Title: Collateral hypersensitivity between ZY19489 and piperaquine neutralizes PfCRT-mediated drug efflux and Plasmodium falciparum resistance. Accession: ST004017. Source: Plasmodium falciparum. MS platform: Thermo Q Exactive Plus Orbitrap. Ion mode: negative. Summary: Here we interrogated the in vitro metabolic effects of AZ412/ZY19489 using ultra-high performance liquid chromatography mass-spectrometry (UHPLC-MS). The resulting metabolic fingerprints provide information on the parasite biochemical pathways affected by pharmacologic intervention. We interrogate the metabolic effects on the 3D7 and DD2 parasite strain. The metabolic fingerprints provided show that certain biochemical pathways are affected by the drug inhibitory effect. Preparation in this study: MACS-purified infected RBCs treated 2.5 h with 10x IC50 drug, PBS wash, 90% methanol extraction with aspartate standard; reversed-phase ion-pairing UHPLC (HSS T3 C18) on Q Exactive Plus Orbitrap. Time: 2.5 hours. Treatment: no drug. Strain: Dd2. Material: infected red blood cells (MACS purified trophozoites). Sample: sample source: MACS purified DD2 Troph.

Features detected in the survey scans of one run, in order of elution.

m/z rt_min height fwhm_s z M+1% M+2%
369.312 19.77 1.7e5 7 - - -
331.180 19.77 1.4e5 9 - - -
375.242 19.77 1.3e5 11 - - -
661.553 19.77 1.3e5 5 - - -
357.228 19.77 1.0e5 9 - - -
385.235 19.77 9.9e4 13 - - -
397.235 19.77 9.6e4 62 - - -
313.221 19.77 9.4e4 10 - - -
372.195 19.77 8.9e4 4 - - -
347.211 19.77 8.7e4 5 - - -
283.203 19.77 8.4e4 17 - - -
356.318 19.77 7.7e4 2 - - -
269.224 19.77 7.3e4 2 - - -
258.171 19.77 7.3e4 6 - - -
439.267 19.78 9.1e4 3 - - -
367.297 19.78 7.6e4 9 - - -
319.216 19.78 7.1e4 4 - - -
371.255 19.79 3.8e5 11 1 22 -
256.228 19.79 3.8e5 6 1 17 -
322.239 19.79 2.4e5 17 - - -
296.223 19.79 2.1e5 6 - - -
318.229 19.79 1.6e5 8 - - -
494.397 19.79 1.5e5 6 - - -
325.203 19.79 1.1e5 15 - - -
405.240 19.79 7.5e4 21 - - -
364.250 19.80 5.4e5 10 1 25 -
392.209 19.80 3.9e5 6 1 22 -
336.219 19.80 3.8e5 29 1 19 -
305.209 19.80 3.2e5 5 - - -
292.205 19.80 2.1e5 5 - - -
435.270 19.80 1.4e5 5 - - -
376.214 19.80 1.2e5 65 - - -
408.324 19.80 1.2e5 5 - - -
952.261 19.80 1.1e5 6 - - -
386.211 19.80 1.1e5 8 - - -
361.227 19.80 1.0e5 12 - - -
415.355 19.80 9.9e4 5 - - -
306.185 19.80 9.8e4 10 - - -
293.224 19.80 8.8e4 5 - - -
434.274 19.80 8.5e4 5 - - -
281.187 19.80 8.0e4 7 - - -
416.302 19.80 7.6e4 3 - - -
544.967 19.80 5.9e5 5 1 11 -
347.234 19.80 2.1e5 32 - - -
393.349 19.80 1.8e5 6 - - -
328.169 19.80 9.7e4 4 - - -
650.992 19.80 7.8e4 3 - - -
395.219 19.80 7.1e4 3 - - -
354.239 19.81 1.2e5 6 - - -
294.219 19.81 9.5e4 5 - - -
523.339 19.81 6.9e4 3 - - -
285.126 19.82 4.0e5 5 - - -
418.261 19.82 3.4e5 6 1 24 -
358.239 19.82 2.4e5 5 - - -
323.271 19.82 2.0e5 6 - - -
425.266 19.82 1.6e5 37 - - -
265.145 19.82 1.6e5 4 - - -
386.255 19.82 1.6e5 27 - - -
478.318 19.82 1.5e5 6 - - -
428.266 19.82 1.2e5 13 - - -
526.459 19.82 1.1e5 36 - - -
340.228 19.82 1.1e5 4 - - -
343.213 19.82 7.3e4 3 - - -
345.240 19.82 7.2e4 6 - - -
464.302 19.83 5.4e5 5 1 27 -
384.240 19.83 3.2e5 7 - - -
253.218 19.83 2.2e5 15 - - -
283.111 19.83 2.1e5 4 - - -
316.169 19.83 2.1e5 6 - - -
951.258 19.83 2.0e5 7 - - -
307.203 19.83 1.6e5 7 - - -
394.216 19.83 1.6e5 5 - - -
389.245 19.83 1.4e5 19 - - -
526.496 19.83 1.4e5 5 - - -
431.313 19.83 1.4e5 6 - - -
407.269 19.83 1.0e5 14 - - -
317.245 19.83 9.8e4 3 - - -
276.197 19.83 8.7e4 6 - - -
445.271 19.83 7.9e4 9 - - -
394.271 19.83 7.6e4 12 - - -
251.153 19.84 6.3e5 5 - - -
275.187 19.84 5.4e5 5 1 16 -
362.282 19.84 2.9e5 5 - - -
467.266 19.84 2.6e5 5 - - -
365.197 19.84 2.6e5 4 - - -
431.221 19.84 2.4e5 5 - - -
390.229 19.84 1.9e5 10 - - -
362.245 19.84 1.1e5 6 - - -
320.187 19.84 1.1e5 94 - - -
404.263 19.84 8.0e4 11 - - -
341.209 19.84 7.6e4 9 - - -
419.233 19.84 7.1e4 5 - - -
697.319 19.84 7.0e4 9 - - -
426.298 19.84 7.0e4 6 - - -
330.185 19.85 5.7e5 5 1 16 35
459.203 19.85 4.0e5 5 1 29 -
449.174 19.85 3.0e5 5 1 30 38
307.155 19.85 1.0e5 6 - - -
326.295 19.85 8.8e4 6 - - -
452.266 19.85 7.9e4 10 - - -
376.233 19.85 6.9e4 5 - - -
329.217 19.86 1.8e5 6 - - -
722.559 19.86 1.3e5 3 - - -
398.274 19.86 8.7e4 13 - - -
448.271 19.86 8.1e4 11 - - -
388.251 19.86 8.0e4 15 - - -
330.229 19.87 6.3e5 13 1 18 -
621.522 19.87 4.6e5 5 1 45 -
262.145 19.87 3.4e5 5 - - -
607.506 19.87 1.7e5 6 - - -
373.227 19.87 1.5e5 6 - - -
509.360 19.87 1.2e5 7 - - -
392.317 19.87 1.2e5 11 - - -
285.227 19.87 9.9e4 5 - - -
463.282 19.87 9.6e4 73 - - -
429.334 19.87 8.1e4 15 - - -
290.177 19.88 3.4e5 13 - - -
433.357 19.88 1.4e5 5 - - -
611.539 19.88 1.3e5 4 - - -
281.176 19.88 1.2e5 7 - - -
358.216 19.88 1.1e5 21 - - -
510.228 19.88 1.0e5 3 - - -
309.255 19.88 1.0e5 4 - - -
649.554 19.88 9.6e4 3 - - -
528.475 19.88 8.1e4 13 - - -
446.347 19.88 7.9e4 3 - - -
445.321 19.88 7.8e4 7 - - -
277.145 19.89 6.0e5 5 1 19 -
431.335 19.89 5.7e5 5 1 16 42
457.402 19.89 5.5e5 5 1 29 -
403.274 19.89 5.3e5 5 1 15 29
408.310 19.89 5.2e5 5 1 20 -
653.621 19.89 3.4e5 4 1 48 -
696.317 19.89 2.7e5 18 - - -
595.506 19.89 2.2e5 4 - - -
597.522 19.89 1.9e5 3 - - -
422.295 19.89 1.9e5 5 - - -
636.533 19.89 1.6e5 3 - - -
304.169 19.89 1.3e5 5 - - -
311.187 19.89 1.3e5 5 - - -
255.197 19.89 1.3e5 8 - - -
692.559 19.89 1.3e5 2 - - -
350.175 19.89 1.2e5 15 - - -
419.256 19.89 1.0e5 63 - - -
460.324 19.89 9.9e4 2 - - -
356.318 19.89 9.8e4 6 - - -
431.256 19.89 9.2e4 14 - - -
321.196 19.89 8.7e4 9 - - -
443.386 19.89 8.6e4 3 - - -
675.603 19.89 7.9e4 2 - - -
445.308 19.89 7.3e4 3 - - -
430.338 19.89 7.3e4 3 - - -
496.412 19.89 7.2e4 9 - - -
377.258 19.89 7.2e4 7 - - -
430.293 19.90 1.2e5 5 - - -
542.367 19.90 1.2e5 4 - - -
664.492 19.90 7.5e4 3 - - -
427.318 19.91 3.6e5 6 1 25 -
372.276 19.91 2.9e5 6 - - -
543.363 19.91 2.6e5 5 1 22 -
351.224 19.91 2.2e5 6 - - -
515.368 19.91 2.1e5 9 - - -
514.372 19.91 1.2e5 8 - - -
329.209 19.91 1.1e5 6 - - -
463.337 19.91 9.5e4 3 - - -
627.533 19.91 8.4e4 2 - - -
426.342 19.91 8.1e4 7 - - -
478.300 19.91 7.8e4 3 - - -
640.565 19.91 7.0e4 2 - - -
265.181 19.92 3.9e5 5 - - -
346.203 19.92 2.5e5 7 - - -
439.355 19.93 4.9e5 13 1 30 -
373.271 19.93 4.3e5 7 1 21 -
421.272 19.93 4.2e5 7 1 25 -
487.301 19.93 3.8e5 5 - - -
328.250 19.93 2.4e5 7 - - -
486.305 19.93 1.9e5 5 - - -
662.585 19.93 1.5e5 5 - - -
277.192 19.93 8.3e4 15 - - -
375.251 19.93 7.4e4 5 - - -
523.339 19.93 7.1e4 3 - - -
389.318 19.93 7.0e4 3 - - -
314.234 19.94 4.3e5 6 1 17 -
557.491 19.94 3.1e5 4 1 34 -
342.265 19.94 1.4e5 7 - - -
290.190 19.94 9.3e4 3 - - -
263.213 19.95 3.4e5 5 - - -
422.340 19.95 2.2e5 5 - - -
499.376 19.95 1.8e5 5 - - -
544.434 19.95 1.7e5 4 - - -
531.402 19.95 1.5e5 5 - - -
579.473 19.95 9.2e4 3 - - -
258.208 19.95 9.0e4 11 - - -
413.274 19.95 8.4e4 6 - - -
251.166 19.95 8.4e4 9 - - -
503.407 19.96 5.0e5 3 1 30 -
485.397 19.96 4.3e5 4 1 29 -
525.391 19.96 2.9e5 5 1 25 -
291.198 19.96 2.3e5 5 - - -
386.211 19.96 2.1e5 6 - - -
501.392 19.96 2.0e5 5 - - -
581.418 19.96 2.0e5 4 - - -
584.465 19.96 1.8e5 5 - - -
515.407 19.96 1.7e5 7 - - -
553.423 19.96 1.4e5 5 - - -
540.402 19.96 1.3e5 5 - - -
389.303 19.96 1.3e5 5 - - -
554.418 19.96 1.1e5 3 - - -
494.397 19.96 1.0e5 8 - - -
363.197 19.96 9.8e4 3 - - -
598.444 19.96 9.7e4 3 - - -
319.216 19.96 9.6e4 5 - - -
562.452 19.96 9.4e4 3 - - -
540.439 19.96 9.0e4 5 - - -
499.412 19.96 8.8e4 3 - - -
600.460 19.96 8.8e4 3 - - -
408.200 19.96 7.7e4 3 - - -
530.418 19.96 7.6e4 2 - - -
579.403 19.96 7.4e4 3 - - -
513.391 19.97 6.1e5 6 1 29 -
312.180 19.97 6.1e5 5 1 15 -
512.407 19.97 5.4e5 3 1 28 -
483.342 19.97 3.7e5 4 - - -
511.376 19.97 3.5e5 5 1 34 -
350.217 19.97 3.4e5 5 - - -
410.256 19.97 3.4e5 50 - - -
317.201 19.97 3.2e5 5 - - -
365.282 19.97 3.1e5 7 1 23 -
390.266 19.97 3.1e5 9 1 23 -
514.423 19.97 2.5e5 4 - - -
334.209 19.97 2.4e5 5 - - -
596.465 19.97 2.0e5 4 - - -
349.221 19.97 2.0e5 5 - - -
326.165 19.97 1.8e5 5 - - -
459.345 19.97 1.4e5 5 - - -
364.194 19.97 1.4e5 4 - - -
582.450 19.97 1.4e5 6 - - -
583.434 19.97 1.3e5 5 - - -
529.386 19.97 1.3e5 5 - - -
866.476 19.97 1.2e5 4 1 51 -
381.125 19.97 1.1e5 5 - - -
319.198 19.97 1.0e5 4 - - -
556.434 19.97 9.8e4 4 - - -
542.418 19.97 9.5e4 2 - - -
624.461 19.97 9.2e4 3 - - -
510.392 19.97 8.9e4 3 - - -
443.350 19.97 8.2e4 14 - - -
407.204 19.97 8.2e4 3 - - -
403.282 19.97 7.3e4 2 - - -
480.381 19.97 7.0e4 3 - - -
495.381 19.97 7.0e4 4 - - -
401.258 19.98 4.9e5 6 1 15 33
350.234 19.98 4.7e5 44 - - -
644.382 19.98 4.1e5 5 1 42 -
471.381 19.98 2.8e5 8 1 32 -
426.323 19.98 1.7e5 5 - - -
586.481 19.98 1.0e5 5 - - -
471.362 19.98 9.4e4 5 - - -
428.277 19.98 9.4e4 5 - - -
316.229 19.98 9.3e4 9 - - -
429.253 19.98 7.9e4 7 - - -
580.434 19.98 7.7e4 2 - - -
415.238 19.98 7.7e4 14 - - -
313.239 19.98 7.6e4 14 - - -
509.396 19.98 7.3e4 3 - - -
545.380 19.98 7.0e4 4 - - -
527.371 19.98 7.0e4 2 - - -
539.407 19.99 9.9e4 6 - - -
321.255 19.99 9.7e4 19 - - -
568.433 19.99 7.9e4 4 - - -
279.244 20.00 4.6e5 5 1 23 -
487.412 20.00 3.9e5 5 1 31 -
483.381 20.00 1.6e5 7 - - -
919.232 20.00 1.4e5 5 1 63 -
307.156 20.00 8.4e4 4 - - -
475.225 20.00 7.5e4 2 - - -
256.192 20.00 6.5e5 10 1 16 -
459.112 20.00 8.4e4 4 - - -
565.423 20.01 4.8e5 7 1 34 -
324.255 20.01 2.7e5 6 - - -
426.251 20.01 1.5e5 7 - - -
368.292 20.01 9.2e4 5 - - -
402.206 20.01 8.9e4 4 - - -
400.319 20.01 7.9e4 5 - - -
398.211 20.01 7.3e4 3 - - -
315.137 20.01 7.0e4 3 - - -
398.311 20.01 6.8e4 5 - - -
263.166 20.02 5.8e5 5 1 18 -
292.205 20.02 3.6e5 5 - - -
338.234 20.02 3.2e5 38 1 18 -
428.314 20.02 2.3e5 6 - - -
523.412 20.02 2.1e5 11 - - -
451.355 20.02 1.9e5 7 - - -
388.233 20.02 1.7e5 5 - - -
567.439 20.02 1.5e5 7 - - -
294.203 20.02 1.3e5 4 - - -
385.234 20.02 8.5e4 5 - - -
431.256 20.02 8.1e4 5 - - -
411.259 20.02 8.0e4 23 - - -
394.308 20.02 7.3e4 5 - - -
341.281 20.02 7.2e4 3 - - -
308.224 20.03 3.5e5 13 - - -
616.363 20.03 1.9e5 4 - - -
271.192 20.03 1.5e5 5 - - -
377.259 20.03 9.8e4 4 - - -
431.313 20.03 9.6e4 10 - - -
407.269 20.03 9.1e4 5 - - -
455.277 20.03 8.8e4 11 - - -
448.272 20.03 7.2e4 36 - - -
387.237 20.04 8.1e4 3 - - -
617.455 20.04 7.2e4 2 - - -
421.156 20.05 4.9e5 5 1 19 29
285.219 20.05 4.2e5 5 - - -
345.240 20.05 3.8e5 5 - - -
431.185 20.05 3.7e5 5 1 21 -
369.313 20.05 2.3e5 8 - - -
475.355 20.05 1.9e5 6 - - -
309.255 20.05 1.4e5 6 - - -
321.196 20.05 9.6e4 4 - - -
467.277 20.05 9.4e4 24 - - -
524.416 20.05 7.2e4 8 - - -
489.298 20.05 7.2e4 7 - - -
415.261 20.05 6.9e4 44 - - -
415.355 20.05 6.8e4 17 - - -
397.272 20.06 4.4e5 15 - - -
318.208 20.06 2.5e5 10 - - -
433.271 20.06 1.4e5 60 - - -
700.989 20.06 1.2e5 3 - - -
283.192 20.06 9.4e4 15 - - -
386.235 20.06 9.2e4 4 - - -
288.197 20.06 7.8e4 3 - - -
373.227 20.06 7.4e4 13 - - -
424.308 20.06 7.1e4 11 - - -
375.230 20.06 7.0e4 8 - - -
402.286 20.06 6.8e4 7 - - -
336.196 20.07 1.8e5 6 - - -
404.221 20.07 8.2e4 5 - - -
347.256 20.07 8.1e4 3 - - -
440.266 20.07 6.9e4 5 - - -
414.229 20.08 1.2e5 5 - - -
418.292 20.08 7.0e4 5 - - -
372.232 20.09 5.9e5 7 1 40 32
479.386 20.09 4.5e5 6 1 26 -
357.196 20.09 3.9e5 5 - - -
336.255 20.09 3.1e5 10 1 21 -
474.371 20.09 1.2e5 5 - - -
496.413 20.09 9.3e4 6 - - -
433.321 20.09 8.4e4 4 - - -
425.258 20.09 8.0e4 5 - - -
387.243 20.10 5.8e5 6 1 19 -
392.245 20.10 5.5e5 10 1 23 -
437.303 20.10 3.4e5 44 1 26 -
379.261 20.10 3.0e5 31 1 21 -
365.318 20.10 2.0e5 5 - - -
439.282 20.10 1.9e5 31 - - -
359.193 20.10 1.3e5 4 - - -
414.261 20.10 1.2e5 6 - - -
312.198 20.10 7.0e4 2 - - -
330.208 20.11 3.4e5 6 1 25 -
403.274 20.11 3.2e5 7 - - -
306.208 20.11 3.0e5 6 - - -
383.329 20.11 2.7e5 5 1 28 -
405.271 20.11 9.6e4 7 - - -
390.243 20.11 7.5e4 8 - - -
447.324 20.11 7.2e4 4 - - -
359.256 20.12 4.4e5 6 1 18 18
252.197 20.12 3.1e5 6 - - -
385.308 20.12 2.7e5 6 1 25 -
295.239 20.12 1.7e5 11 - - -
477.298 20.12 1.4e5 55 - - -
441.253 20.12 1.1e5 6 - - -
307.203 20.12 1.1e5 9 - - -
411.360 20.12 9.2e4 10 - - -
647.345 20.12 8.0e4 3 - - -
385.227 20.12 7.0e4 6 - - -
431.256 20.12 6.9e4 5 - - -
331.217 20.13 6.9e4 6 - - -
472.413 20.13 6.9e4 6 - - -
355.261 20.14 5.5e5 10 1 21 -
403.261 20.14 1.7e5 14 - - -
525.428 20.14 1.3e5 20 - - -
358.316 20.14 1.1e5 5 - - -
398.275 20.14 9.0e4 14 - - -
367.297 20.14 8.2e4 20 - - -
430.301 20.14 7.7e4 10 - - -
394.279 20.14 7.3e4 9 - - -
283.240 20.15 3.8e5 6 1 15 -
288.218 20.15 3.0e5 5 - - -
356.281 20.15 1.5e5 7 - - -
422.340 20.15 1.4e5 7 - - -
441.407 20.15 1.0e5 14 - - -
387.324 20.15 9.3e4 10 - - -
298.239 20.15 8.3e4 10 - - -
410.275 20.15 7.6e4 12 - - -
434.292 20.15 7.0e4 3 - - -
405.240 20.15 7.0e4 6 - - -
297.219 20.16 6.6e5 7 1 15 -
341.318 20.16 5.9e5 13 1 24 -
370.260 20.16 3.7e5 20 1 18 -
359.212 20.16 3.3e5 6 - - -
